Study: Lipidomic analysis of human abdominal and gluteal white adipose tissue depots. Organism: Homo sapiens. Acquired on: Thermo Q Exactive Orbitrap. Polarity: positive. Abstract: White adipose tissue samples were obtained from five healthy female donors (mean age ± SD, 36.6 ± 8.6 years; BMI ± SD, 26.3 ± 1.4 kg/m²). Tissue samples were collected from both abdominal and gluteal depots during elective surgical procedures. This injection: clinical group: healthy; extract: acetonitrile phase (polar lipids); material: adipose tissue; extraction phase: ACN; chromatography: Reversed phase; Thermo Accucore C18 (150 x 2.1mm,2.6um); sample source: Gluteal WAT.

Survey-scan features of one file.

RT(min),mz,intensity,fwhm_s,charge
10.57,739.5748,2.6e5,22,-
10.57,546.4877,1.6e5,13,-
10.57,352.8979,1.6e5,32,-
10.57,461.3282,1.3e5,25,-
10.57,294.2409,1.3e5,46,-
10.57,634.8779,9.2e4,30,-
10.57,424.8974,9.1e4,27,-
10.57,672.5408,7.7e4,14,-
10.62,780.6325,5.1e5,19,1
10.62,884.5736,1.2e5,22,-
10.62,425.1352,1.1e5,49,-
10.62,255.1593,9.5e4,22,-
10.66,858.5603,4.3e5,19,1
10.66,768.6630,3.5e5,19,1
10.66,862.4915,2.3e5,22,-
10.66,768.6475,1.8e5,22,-
10.66,822.5164,1.8e5,16,-
10.66,820.5822,1.2e5,14,-
10.66,363.2928,9.3e4,22,-
10.66,268.2121,7.4e4,38,-
10.71,561.4498,2.9e5,22,-
10.71,900.5316,2.5e5,19,1
10.71,511.4727,1.2e5,35,-
10.71,328.2483,1.0e5,40,-
10.71,285.2064,8.9e4,13,-
10.75,836.4792,5.9e5,13,1
10.75,802.5731,5.3e5,16,1
10.75,605.5507,4.9e5,19,-
10.75,600.5206,4.9e5,27,1
10.75,593.4184,4.2e5,22,1
10.75,742.6647,3.4e5,16,-
10.75,668.6192,3.2e5,16,1
10.75,762.5437,2.9e5,19,1
10.75,563.4677,2.5e5,11,-
10.75,583.5115,2.3e5,16,-
10.75,383.3157,1.7e5,16,-
10.75,714.5369,1.7e5,29,-
10.75,853.4688,1.7e5,16,-
10.75,293.1964,1.2e5,452,-
10.80,753.5421,5.5e5,16,-
10.80,731.4933,5.4e5,11,1
10.80,856.5055,4.6e5,13,1
10.80,664.5172,4.4e5,11,-
10.80,753.4239,3.2e5,13,-
10.80,904.4666,2.8e5,13,-
10.80,1075.7108,2.3e5,13,-
10.80,921.6806,1.0e5,16,-
10.84,856.5838,4.4e5,16,1
10.84,1045.6514,1.7e5,13,-
10.84,806.6055,1.5e5,35,-
10.84,417.3016,1.4e5,202,-
10.89,564.4997,2.0e5,11,-
10.89,294.2408,1.1e5,13,-
10.89,556.8604,8.8e4,16,-
10.93,547.4723,1.8e5,16,-
10.93,379.9168,1.2e5,11,-
10.93,488.8733,1.1e5,16,-
10.93,550.4171,1.1e5,13,-
10.93,454.2926,1.0e5,16,-
10.98,770.5107,6.0e5,11,1
10.98,613.4808,4.2e5,13,-
10.98,587.4653,3.6e5,27,1
10.98,608.5251,3.5e5,16,-
10.98,582.5105,2.3e5,29,-
10.98,533.4550,1.8e5,19,-
10.98,640.8960,9.8e4,19,-
10.98,459.3027,7.6e4,11,-
11.02,812.4785,4.7e5,11,1
11.02,838.6277,4.1e5,32,1
11.02,834.5595,3.0e5,11,-
11.02,880.4658,2.8e5,11,-
11.02,365.2777,2.4e5,140,-
11.02,302.1446,9.7e4,11,-
11.07,829.4714,1.6e5,11,-
11.07,682.3647,9.9e4,13,-
11.11,824.5588,5.7e5,8,-
11.11,779.5761,4.1e5,21,-
11.11,730.5389,3.0e5,13,-
11.11,725.5590,2.9e5,48,-
11.11,774.5638,2.8e5,11,2
11.15,550.2179,5.1e5,13,1
11.15,760.4740,4.5e5,13,-
11.15,817.0619,3.4e5,11,-
11.15,1073.3102,3.2e5,11,1
11.15,1072.3096,2.8e5,11,-
11.15,787.0681,2.1e5,13,-
11.15,782.0596,1.7e5,11,-
11.15,779.0800,1.2e5,16,-
11.15,593.9444,1.0e5,54,-
11.20,848.5579,5.8e5,13,1
11.20,820.5817,3.5e5,13,-
11.20,783.6358,3.2e5,30,1
11.20,986.5286,3.1e5,16,1
11.20,782.4923,3.1e5,13,-
11.20,634.5415,2.6e5,21,1
11.20,1054.5193,2.3e5,11,-
11.20,902.5193,2.2e5,16,-
11.20,880.5368,2.1e5,19,-
11.20,795.0678,2.1e5,24,-
11.20,774.0630,1.6e5,21,-
11.20,598.5046,1.6e5,16,-
11.20,908.5142,1.5e5,16,-
11.20,935.5296,1.5e5,24,-
11.20,502.3752,1.2e5,815,-
11.24,858.5990,3.2e5,30,1
11.24,759.0740,3.1e5,11,-
11.24,917.5612,2.7e5,13,-
11.24,892.5318,1.8e5,16,-
11.24,639.4969,1.7e5,19,-
11.24,968.5581,1.7e5,11,-
11.24,615.4579,1.3e5,243,-
11.24,363.2282,1.0e5,142,-
11.29,546.4555,2.5e5,8,-
11.29,734.6399,2.5e5,13,1
11.29,656.5472,1.1e5,24,-
11.33,758.6026,5.5e5,13,1
11.33,809.6507,4.2e5,29,-
11.33,773.5263,3.1e5,19,-
11.33,774.5391,2.4e5,16,-
11.33,768.0794,1.6e5,13,-
11.33,581.5633,1.5e5,11,-
11.33,573.4935,1.1e5,59,-
11.33,956.7620,8.6e4,21,-
11.38,520.5093,4.0e5,13,-
11.38,729.5227,1.6e5,102,-
11.38,856.5072,1.3e5,16,-
11.38,661.5034,9.0e4,21,-
11.42,819.6102,3.7e5,19,-
11.42,736.5280,2.2e5,13,1
11.42,822.5792,1.2e5,11,-
11.42,553.3910,1.1e5,186,-
11.42,831.6337,7.7e4,21,-
11.42,340.3936,7.7e4,35,-
11.47,762.5026,4.2e5,13,1
11.47,821.0856,2.3e5,30,2
11.47,781.0860,2.1e5,11,-
11.47,550.6295,1.9e5,29,-
11.47,906.5520,1.5e5,13,-
11.47,928.5326,1.5e5,16,-
11.47,786.7417,1.3e5,16,-
11.47,613.4799,1.1e5,11,-
11.47,288.2540,9.5e4,1271,-
11.47,805.5810,8.8e4,16,-
11.47,691.5490,8.6e4,13,-
11.51,944.5595,5.1e5,19,1
11.51,866.5395,4.2e5,16,-
11.51,798.0902,4.2e5,13,-
11.51,706.5717,3.0e5,19,1
11.51,688.5271,2.3e5,16,1
11.51,627.5368,1.5e5,11,-
11.51,934.5248,1.4e5,13,-
11.51,531.4087,8.2e4,91,-
11.51,476.3302,8.2e4,412,-
11.56,786.5045,4.2e5,16,-
11.56,880.5069,3.8e5,11,1
11.56,786.7206,2.3e5,11,-
11.56,948.4926,2.2e5,11,-
11.56,808.6616,2.1e5,13,-
11.56,1012.5425,1.6e5,19,-
11.56,802.5745,1.4e5,11,-
11.56,1080.5316,1.3e5,11,-
11.56,285.2066,1.1e5,385,-
11.56,389.2547,9.1e4,86,-
11.56,483.3420,8.2e4,19,-
11.60,261.0928,8.2e4,16,-
11.65,663.4966,3.8e5,13,1
11.65,686.5583,1.8e5,16,-
11.65,839.6332,1.1e5,16,-
11.65,719.4275,8.7e4,11,-
11.65,269.2479,6.8e4,11,-
11.69,658.5416,2.6e5,11,-
11.69,376.3068,1.1e5,334,-
11.73,774.5456,3.8e5,16,1
11.73,796.5264,1.8e5,13,1
11.73,586.5044,1.3e5,11,-
11.73,513.4193,7.8e4,19,-
11.73,710.5217,7.2e4,21,-
11.78,257.0998,6.4e4,21,-
11.82,844.6077,3.6e5,16,1
11.82,856.5074,2.9e5,11,-
11.82,772.5422,1.7e5,35,1
11.82,923.6958,1.1e5,37,-
11.82,802.6204,9.2e4,21,-
11.82,328.2487,8.4e4,987,-
11.82,404.3015,6.2e4,19,-
11.87,821.6248,2.6e5,32,-
11.87,410.8569,1.1e5,35,-
11.87,483.9819,7.7e4,19,-
11.87,330.2641,6.7e4,35,-
11.91,834.5600,3.8e5,19,1
11.91,575.4923,3.7e5,13,-
11.91,797.6554,2.0e5,35,-
11.91,902.5489,1.2e5,16,-
11.91,372.1368,1.0e5,521,-
11.91,358.3687,9.8e4,326,-
11.91,439.3157,9.8e4,283,-
11.91,521.6578,8.2e4,45,-
11.91,375.3227,7.4e4,308,-
11.91,475.3108,7.3e4,29,-
11.91,770.8531,6.7e4,16,-
